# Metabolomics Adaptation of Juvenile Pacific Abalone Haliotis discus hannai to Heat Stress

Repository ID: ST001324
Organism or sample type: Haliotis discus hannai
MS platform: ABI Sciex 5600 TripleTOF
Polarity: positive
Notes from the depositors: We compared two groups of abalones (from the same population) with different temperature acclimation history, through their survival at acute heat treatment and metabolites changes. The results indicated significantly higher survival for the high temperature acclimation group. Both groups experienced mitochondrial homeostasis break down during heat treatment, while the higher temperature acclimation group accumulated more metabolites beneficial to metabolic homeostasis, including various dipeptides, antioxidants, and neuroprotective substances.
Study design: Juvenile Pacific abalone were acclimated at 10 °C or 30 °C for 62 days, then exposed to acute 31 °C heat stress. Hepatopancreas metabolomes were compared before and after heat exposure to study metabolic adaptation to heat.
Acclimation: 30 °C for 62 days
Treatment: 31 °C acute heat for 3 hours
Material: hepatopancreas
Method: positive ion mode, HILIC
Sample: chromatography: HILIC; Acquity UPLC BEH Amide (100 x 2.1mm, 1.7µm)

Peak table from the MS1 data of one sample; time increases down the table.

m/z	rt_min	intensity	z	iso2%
567.415	0.57	8.4e3	-	-
613.385	0.57	6.9e3	1	-
259.205	0.57	6.8e3	-	-
251.183	0.57	5.4e3	-	-
591.258	0.57	5.2e3	-	-
437.304	0.57	4.7e3	-	-
655.395	0.57	4.3e3	-	-
503.241	0.57	4.3e3	-	-
564.231	0.57	4.3e3	-	-
211.144	0.57	4.1e3	-	-
161.095	0.57	3.6e3	-	-
317.209	0.57	3.3e3	-	-
606.266	0.57	2.8e3	-	-
597.264	0.57	2.7e3	-	-
652.280	0.57	2.7e3	-	-
115.053	0.57	2.3e3	-	-
232.172	0.57	2.0e3	-	-
446.309	0.58	1.8e4	-	-
294.243	0.58	1.7e4	-	-
689.438	0.58	1.0e4	1	-
532.244	0.58	1.0e4	-	-
579.380	0.58	8.3e3	1	-
289.178	0.58	7.5e3	-	-
341.208	0.58	6.1e3	-	-
315.193	0.58	4.9e3	-	-
717.432	0.58	2.9e3	-	-
465.297	0.58	2.4e3	-	-
201.163	0.58	2.0e3	-	-
159.115	0.58	1.9e3	-	-
482.403	0.59	2.1e4	1	-
347.220	0.59	2.0e4	1	-
135.080	0.59	1.8e4	-	-
468.389	0.59	1.1e4	-	-
496.417	0.59	9.0e3	-	-
325.235	0.59	8.7e3	-	-
107.084	0.59	4.8e3	-	-
175.147	0.59	3.0e3	-	-
673.404	0.60	1.7e4	-	-
103.053	0.60	1.6e4	-	-
468.385	0.60	1.5e4	-	-
311.140	0.60	1.4e4	-	-
91.052	0.60	7.3e3	-	-
196.132	0.60	4.8e3	-	-
669.288	0.60	3.5e3	-	-
371.315	0.60	2.7e3	-	-
583.252	0.61	1.5e4	1	-
540.443	0.61	1.0e4	-	-
607.252	0.61	6.8e3	-	-
110.059	0.61	4.1e3	-	-
144.079	0.61	3.1e3	-	-
639.262	0.61	2.8e3	-	-
589.242	0.61	2.8e3	-	-
622.257	0.61	2.6e3	-	-
1097.488	0.61	1.9e3	-	-
512.412	0.62	2.0e4	-	-
104.052	0.62	2.0e4	-	-
639.399	0.62	1.9e4	-	-
255.173	0.62	1.7e4	-	-
429.277	0.62	1.6e4	1	-
108.080	0.62	1.2e4	-	-
563.385	0.62	1.1e4	-	-
367.246	0.62	8.7e3	-	-
223.132	0.62	8.7e3	-	-
200.162	0.62	8.1e3	-	-
343.225	0.62	7.7e3	-	-
163.110	0.62	6.4e3	-	-
527.429	0.62	6.3e3	-	-
672.422	0.62	4.2e3	-	-
670.408	0.62	4.1e3	-	-
299.198	0.62	3.5e3	-	-
686.401	0.62	2.7e3	-	-
704.412	0.62	2.6e3	-	-
346.294	0.62	2.5e3	-	-
93.069	0.62	1.9e3	-	-
273.184	0.63	9.4e3	-	-
167.105	0.63	7.2e3	-	-
184.131	0.63	5.8e3	-	-
257.175	0.63	5.5e3	-	-
392.251	0.63	4.8e3	-	-
186.147	0.63	4.2e3	-	-
81.069	0.63	2.6e3	-	-
556.439	0.65	1.9e4	-	-
417.263	0.65	8.0e3	-	-
391.246	0.65	6.1e3	-	-
501.280	0.65	5.9e3	1	-
469.291	0.65	5.2e3	-	-
409.257	0.65	4.0e3	-	-
113.059	0.65	3.8e3	-	-
219.112	0.66	2.2e4	-	-
631.394	0.66	1.9e4	1	-
761.469	0.66	1.7e4	1	-
330.236	0.66	1.7e4	-	-
722.528	0.66	1.3e4	-	-
649.406	0.66	1.3e4	1	-
398.266	0.66	1.1e4	-	-
155.105	0.66	1.0e4	-	-
385.232	0.66	9.2e3	1	-
365.230	0.66	8.0e3	-	-
345.204	0.66	7.2e3	-	-
261.159	0.66	7.1e3	-	-
665.399	0.66	6.1e3	1	-
542.309	0.66	6.1e3	-	-
579.220	0.66	5.3e3	-	-
427.265	0.66	4.9e3	-	-
709.424	0.66	4.8e3	-	-
608.257	0.66	3.8e3	-	-
305.174	0.66	3.1e3	-	-
672.521	0.66	3.1e3	-	-
667.417	0.66	3.1e3	-	-
415.317	0.66	3.0e3	-	-
656.404	0.66	2.9e3	-	-
382.271	0.66	2.7e3	-	-
524.297	0.66	2.4e3	-	-
272.195	0.67	1.3e4	-	-
642.287	0.67	1.0e4	1	-
548.236	0.67	8.2e3	-	-
644.491	0.67	6.8e3	1	-
563.226	0.67	6.4e3	-	-
580.252	0.67	5.8e3	-	-
363.214	0.67	4.8e3	-	-
640.273	0.67	4.5e3	-	-
449.265	0.67	3.3e3	-	-
201.159	0.67	2.9e3	-	-
654.251	0.67	2.6e3	-	-
759.220	0.67	2.3e3	-	-
331.188	0.67	2.2e3	-	-
442.343	0.67	2.0e3	-	-
300.227	0.67	1.8e3	-	-
279.157	0.68	1.6e4	-	-
581.236	0.68	1.5e4	1	-
319.072	0.68	9.2e3	-	-
564.257	0.68	6.1e3	-	-
124.085	0.68	5.9e3	-	-
214.142	0.68	5.8e3	-	-
391.210	0.68	5.6e3	-	-
641.257	0.68	4.9e3	-	-
328.257	0.68	4.9e3	-	-
629.380	0.68	3.9e3	-	-
638.258	0.68	3.4e3	-	-
286.212	0.68	3.0e3	-	-
324.225	0.68	2.9e3	-	-
262.109	0.68	2.7e3	-	-
484.271	0.68	2.4e3	-	-
639.245	0.68	2.3e3	-	-
401.265	0.68	2.3e3	-	-
83.950	0.68	2.3e3	-	-
615.245	0.68	2.0e3	-	-
181.121	0.69	1.8e4	-	-
154.042	0.69	1.5e4	-	-
739.509	0.69	1.0e4	-	-
323.183	0.69	7.1e3	-	-
443.318	0.69	6.3e3	-	-
721.498	0.69	3.5e3	-	-
450.293	0.69	2.9e3	-	-
125.059	0.69	2.8e3	-	-
129.073	0.69	2.3e3	-	-
183.090	0.70	1.1e4	-	-
598.266	0.70	1.0e4	-	-
311.257	0.70	6.4e3	-	-
424.283	0.70	5.8e3	-	-
298.274	0.70	5.2e3	-	-
702.534	0.70	4.3e3	-	-
241.153	0.70	3.9e3	-	-
270.205	0.70	3.8e3	-	-
925.646	0.70	3.2e3	-	-
283.152	0.70	2.7e3	-	-
111.043	0.72	1.4e4	-	-
429.304	0.72	1.3e4	1	-
500.307	0.72	1.2e4	-	-
378.265	0.72	1.2e4	-	-
599.248	0.72	1.1e4	1	-
582.266	0.72	9.3e3	-	-
426.297	0.72	7.8e3	-	-
463.289	0.72	5.9e3	-	-
285.253	0.72	3.7e3	-	-
644.277	0.72	3.5e3	-	-
118.085	0.72	3.4e3	-	-
177.090	0.72	3.0e3	-	-
585.262	0.72	3.0e3	-	-
596.250	0.72	2.7e3	-	-
117.089	0.72	1.9e3	-	-
439.381	0.72	1.8e3	-	-
419.313	0.72	1.8e3	-	-
130.064	0.73	2.2e4	-	-
292.190	0.73	1.7e4	1	-
705.281	0.73	4.8e3	1	-
703.265	0.73	3.8e3	1	-
572.262	0.73	2.7e3	-	-
377.324	0.73	2.0e3	-	-
101.078	0.73	1.8e3	-	-
82.064	0.73	1.7e3	-	-
187.110	0.74	1.8e4	-	-
266.173	0.74	1.5e4	-	-
91.053	0.74	7.6e3	-	-
306.205	0.74	6.3e3	-	-
148.038	0.74	5.6e3	-	-
636.434	0.74	2.7e3	-	-
326.205	0.74	2.5e3	-	-
176.073	0.74	2.4e3	-	-
358.236	0.75	1.1e4	-	-
551.501	0.75	1.0e4	-	-
119.084	0.75	8.2e3	-	-
212.126	0.75	5.5e3	-	-
110.025	0.75	4.1e3	-	-
571.253	0.75	4.0e3	-	-
186.133	0.75	3.9e3	-	-
195.121	0.75	2.7e3	-	-
115.052	0.75	2.1e3	-	-
238.125	0.76	1.0e4	-	-
202.127	0.76	8.9e3	-	-
401.274	0.76	8.8e3	-	-
603.219	0.76	6.6e3	-	-
340.257	0.76	4.8e3	-	-
131.084	0.76	3.7e3	-	-
391.246	0.76	3.6e3	-	-
408.248	0.76	3.4e3	-	-
405.226	0.76	2.6e3	-	-
123.078	0.76	1.7e3	-	-
351.252	0.78	1.9e4	-	-
114.090	0.78	1.4e4	-	-
349.197	0.78	1.3e4	-	-
415.291	0.78	1.1e4	1	-
315.193	0.78	1.0e4	-	-
493.299	0.78	9.5e3	-	-
356.253	0.78	7.1e3	-	-
390.233	0.78	5.4e3	-	-
609.267	0.79	2.1e4	-	-
164.072	0.79	2.0e4	-	-
175.086	0.79	1.8e4	-	-
1121.487	0.79	1.6e4	1	-
216.177	0.79	1.1e4	-	-
170.152	0.79	9.9e3	-	-
342.237	0.79	8.7e3	-	-
194.081	0.79	4.6e3	-	-
451.251	0.79	3.4e3	-	-
357.204	0.79	2.9e3	-	-
651.425	0.79	2.3e3	-	-
554.368	0.80	2.0e4	-	-
159.112	0.80	1.9e4	-	-
738.616	0.80	1.9e4	-	-
129.101	0.80	1.7e4	-	-
789.638	0.80	1.4e4	-	-
622.261	0.80	1.1e4	-	-
764.631	0.80	1.1e4	-	-
428.278	0.80	6.9e3	-	-
486.327	0.80	6.4e3	-	-
314.206	0.80	5.8e3	-	-
142.121	0.80	4.5e3	-	-
421.239	0.80	4.4e3	-	-
449.251	0.80	3.1e3	-	-
639.263	0.80	2.9e3	-	-
162.056	0.80	2.8e3	-	-
476.322	0.80	2.6e3	-	-
681.397	0.80	2.2e3	-	-
102.126	0.81	1.8e4	-	-
90.054	0.81	1.3e4	-	-
641.419	0.81	1.2e4	-	-
329.252	0.81	1.2e4	-	-
240.168	0.81	5.2e3	-	-
124.086	0.82	8.7e3	-	-
167.078	0.82	8.6e3	-	-
157.133	0.82	8.6e3	-	-
359.226	0.82	8.1e3	-	-
383.157	0.82	8.0e3	-	-
816.553	0.82	2.9e3	-	-
455.345	0.82	2.5e3	-	-
344.350	0.83	9.4e3	-	-
475.323	0.83	5.1e3	-	-
540.283	0.83	3.4e3	-	-
760.220	0.83	1.8e3	-	-
610.181	0.84	1.7e4	-	-
775.549	0.84	8.5e3	-	-
758.217	0.84	5.4e3	-	-
754.612	0.84	2.0e3	-	-
612.180	0.85	8.4e3	-	-
242.187	0.85	6.6e3	-	-
371.314	0.85	2.5e3	-	-
502.287	0.86	2.0e4	1	-
685.200	0.86	6.7e3	-	-
335.180	0.86	4.4e3	-	-
447.345	0.86	3.7e3	-	-
389.275	0.86	3.5e3	-	-
469.337	0.86	2.0e3	-	-
413.237	0.87	1.2e4	1	-
196.095	0.87	1.1e4	-	-
684.199	0.87	7.4e3	-	-
136.020	0.87	6.9e3	-	-
158.153	0.87	6.0e3	-	-
745.499	0.87	5.3e3	-	-
547.345	0.87	2.4e3	-	-
663.450	0.87	2.4e3	1	-
832.242	0.87	2.3e3	-	-
464.249	0.87	2.1e3	-	-
556.436	0.87	2.0e3	-	-
405.214	0.87	2.0e3	-	-
324.153	0.89	1.0e4	1	-
193.096	0.89	9.3e3	-	-
611.182	0.89	9.2e3	-	-
538.161	0.89	7.7e3	-	-
613.180	0.89	3.5e3	-	-
704.272	0.89	2.8e3	-	-
83.950	0.89	2.7e3	-	-
294.143	0.90	5.8e3	-	-
326.207	0.90	2.8e3	-	-
232.174	0.90	2.4e3	-	-
308.160	0.91	1.2e4	-	-
321.241	0.91	1.0e4	1	-
288.288	0.91	9.3e3	-	-
326.204	0.91	2.8e3	-	-
531.233	0.91	1.7e3	-	-
295.188	0.92	1.5e4	1	-
290.267	0.92	1.0e4	-	-
72.044	0.92	2.7e3	-	-
89.070	0.92	2.4e3	-	-
334.142	0.93	8.2e3	-	-
161.091	0.93	7.4e3	-	-
506.790	0.93	2.2e3	-	-
508.788	0.93	2.0e3	-	-
417.269	0.93	1.9e3	-	-
205.084	0.94	1.6e4	-	-
257.173	0.94	3.2e3	-	-
668.544	0.94	1.8e3	-	-
686.551	0.94	1.8e3	1	-
392.281	0.94	1.7e3	-	-
286.309	0.96	1.9e4	-	-
250.985	0.96	2.4e3	-	-
256.298	0.96	1.9e3	-	-
672.537	0.97	6.5e3	1	13
654.527	0.97	5.8e3	1	-
232.062	0.97	5.0e3	-	-
354.335	0.97	4.7e3	1	-
358.195	0.97	3.3e3	-	-
336.324	0.97	3.2e3	-	-
371.314	0.97	3.1e3	-	-
239.990	0.97	2.1e3	-	-
126.020	0.97	1.9e3	-	-
309.222	0.97	1.7e3	-	-
492.474	0.97	1.7e3	1	-
406.350	0.98	5.6e3	-	-
244.062	0.98	3.6e3	-	-
80.049	0.98	3.1e3	-	-
540.445	0.98	2.3e3	-	-
298.082	0.98	1.9e3	-	-
129.073	1.01	2.1e3	-	-
101.078	1.01	1.8e3	-	-
205.117	1.02	1.8e4	-	-
243.133	1.02	4.3e3	-	-
377.324	1.02	3.5e3	1	-
108.079	1.02	2.6e3	-	-
132.043	1.02	2.5e3	-	-
338.236	1.02	2.2e3	-	-
305.189	1.02	1.8e3	-	-
235.153	1.02	1.7e3	-	-
283.128	1.03	2.0e4	-	-
172.060	1.03	3.7e3	-	-
318.168	1.03	3.2e3	-	-
282.142	1.03	2.8e3	-	-
353.229	1.03	2.4e3	-	-
324.226	1.03	2.4e3	-	-
319.226	1.03	2.3e3	-	-
84.043	1.03	2.2e3	-	-
230.186	1.03	2.2e3	-	-
208.168	1.03	2.0e3	-	-
337.235	1.04	1.2e4	1	-
148.038	1.04	7.3e3	-	-
220.136	1.04	3.6e3	-	-
302.304	1.04	3.5e3	-	-
300.191	1.04	3.2e3	-	-
163.132	1.04	3.1e3	-	-
245.058	1.04	2.3e3	-	-
569.261	1.04	2.1e3	-	-
335.221	1.04	2.0e3	-	-
197.089	1.04	1.7e3	-	-
195.121	1.05	9.6e3	-	-
151.095	1.05	4.4e3	-	-
498.326	1.05	3.9e3	1	-
213.083	1.05	3.8e3	-	-
303.230	1.05	2.7e3	-	-
433.243	1.05	2.6e3	-	-
156.136	1.05	2.4e3	-	-
357.164	1.05	2.4e3	-	-
109.075	1.05	2.0e3	-	-
328.257	1.06	7.9e3	-	-
339.251	1.06	7.4e3	-	-
438.376	1.06	5.7e3	-	-
185.127	1.06	4.9e3	-	-
394.350	1.06	4.5e3	-	-
242.186	1.06	3.5e3	-	-
424.210	1.06	3.0e3	-	-
1121.489	1.06	2.8e3	1	49
82.064	1.06	2.7e3	-	-
287.140	1.06	2.7e3	-	-
599.246	1.06	2.1e3	-	-
115.085	1.06	1.8e3	-	-
518.364	1.06	1.8e3	-	-
168.137	1.06	1.8e3	-	-
564.231	1.06	1.7e3	-	-
361.243	1.07	2.0e4	-	-
217.105	1.07	1.1e4	-	-
273.436	1.07	6.5e3	-	-
